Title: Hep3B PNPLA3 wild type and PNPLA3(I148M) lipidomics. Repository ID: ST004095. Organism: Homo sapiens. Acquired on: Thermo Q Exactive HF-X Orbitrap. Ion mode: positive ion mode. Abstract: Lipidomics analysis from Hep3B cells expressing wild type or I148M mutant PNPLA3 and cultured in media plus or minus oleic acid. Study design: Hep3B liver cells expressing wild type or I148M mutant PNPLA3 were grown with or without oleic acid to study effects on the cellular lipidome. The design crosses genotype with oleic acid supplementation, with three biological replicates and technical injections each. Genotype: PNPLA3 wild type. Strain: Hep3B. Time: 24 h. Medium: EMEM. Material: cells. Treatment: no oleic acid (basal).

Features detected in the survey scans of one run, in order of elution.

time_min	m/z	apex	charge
10.47	338.3412	5.1e5	-
10.48	729.6607	4.1e6	1
10.48	707.6051	2.9e6	-
10.48	906.5965	1.4e6	-
10.48	884.6078	1.2e6	1
10.48	657.5919	1.2e6	-
10.48	928.5901	1.1e6	1
10.48	734.5326	1.0e6	-
10.48	691.5736	9.1e5	1
10.48	589.5184	7.9e5	-
10.48	868.6049	7.2e5	-
10.48	1555.0899	7.1e5	-
10.48	573.4879	6.8e5	-
10.48	311.2577	6.4e5	-
10.48	1531.0898	6.4e5	-
10.48	386.3413	6.1e5	-
10.48	438.3784	6.1e5	-
10.48	683.6560	5.4e5	-
10.48	629.5033	5.1e5	-
10.50	755.5573	4.0e6	-
10.50	745.6556	1.3e6	1
10.50	909.5433	7.1e5	-
10.50	854.5661	6.3e5	-
10.50	772.5472	6.0e5	-
10.50	850.6021	4.9e5	-
10.51	816.5485	2.0e6	-
10.51	777.5547	1.6e6	-
10.51	830.5557	1.2e6	-
10.51	797.5781	9.7e5	-
10.51	718.6422	8.7e5	-
10.51	723.6013	8.5e5	1
10.51	313.3208	6.3e5	-
10.51	835.5893	6.3e5	-
10.51	607.3903	5.1e5	-
10.53	778.5349	6.7e6	1
10.53	790.5356	2.3e6	1
10.53	800.5911	8.8e5	-
10.53	709.6901	7.2e5	-
10.53	452.3940	5.1e5	-
10.54	690.5408	9.8e5	1
10.54	615.4862	6.8e5	-
10.54	837.5449	5.8e5	-
10.54	753.5621	5.2e5	-
10.56	748.5109	5.5e6	1
10.57	742.5295	2.0e6	-
10.57	639.5333	1.5e6	1
10.57	1500.0982	7.0e5	-
10.58	613.5187	6.4e6	1
10.58	873.5491	2.7e6	1
10.58	747.5622	2.1e6	-
10.58	916.5898	2.0e6	1
10.58	808.5099	1.8e6	1
10.58	611.5022	1.3e6	1
10.58	1478.1134	1.2e6	1
10.58	740.5578	9.5e5	-
10.58	571.4607	9.4e5	-
10.58	1512.0904	6.4e5	-
10.60	1489.0933	9.9e5	-
10.60	392.2787	6.0e5	-
10.62	1428.1212	1.9e6	1
10.62	703.6665	1.8e6	-
10.62	1455.0887	1.5e6	1
10.62	1501.0996	6.7e5	-
10.63	685.5657	2.5e6	-
10.63	668.6174	2.4e6	-
10.63	1459.1186	1.8e6	-
10.63	722.5459	1.7e6	2
10.63	703.9158	1.7e6	1
10.63	1433.1060	1.2e6	1
10.63	1485.1312	1.1e6	-
10.63	1468.1066	1.1e6	-
10.63	1077.3410	1.0e6	-
10.63	699.6034	8.5e5	-
10.63	391.7771	7.4e5	-
10.63	741.5587	6.6e5	-
10.64	1483.1175	1.3e6	-
10.64	730.6631	1.1e6	-
10.64	672.5238	9.5e5	-
10.64	1490.0955	9.2e5	-
10.66	698.1478	4.8e6	-
10.66	710.0773	1.9e6	-
10.66	246.1009	5.4e5	-
10.67	1445.1277	3.8e6	1
10.67	702.6514	3.2e6	-
10.67	703.2486	9.2e5	-
10.69	536.5035	6.4e6	1
10.69	703.5170	5.0e6	-
10.69	709.0605	4.8e6	-
10.69	569.5412	3.7e6	-
10.69	376.3950	3.7e6	-
10.69	702.5072	2.9e6	-
10.69	1548.1184	1.9e6	1
10.69	1460.1227	1.5e6	-
10.69	1467.1023	1.4e6	-
10.69	496.4200	1.1e6	-
10.69	1531.1119	9.5e5	-
10.69	302.7888	8.7e5	-
10.70	563.5036	3.4e6	-
10.70	908.6149	3.0e6	1
10.70	661.5282	2.8e6	-
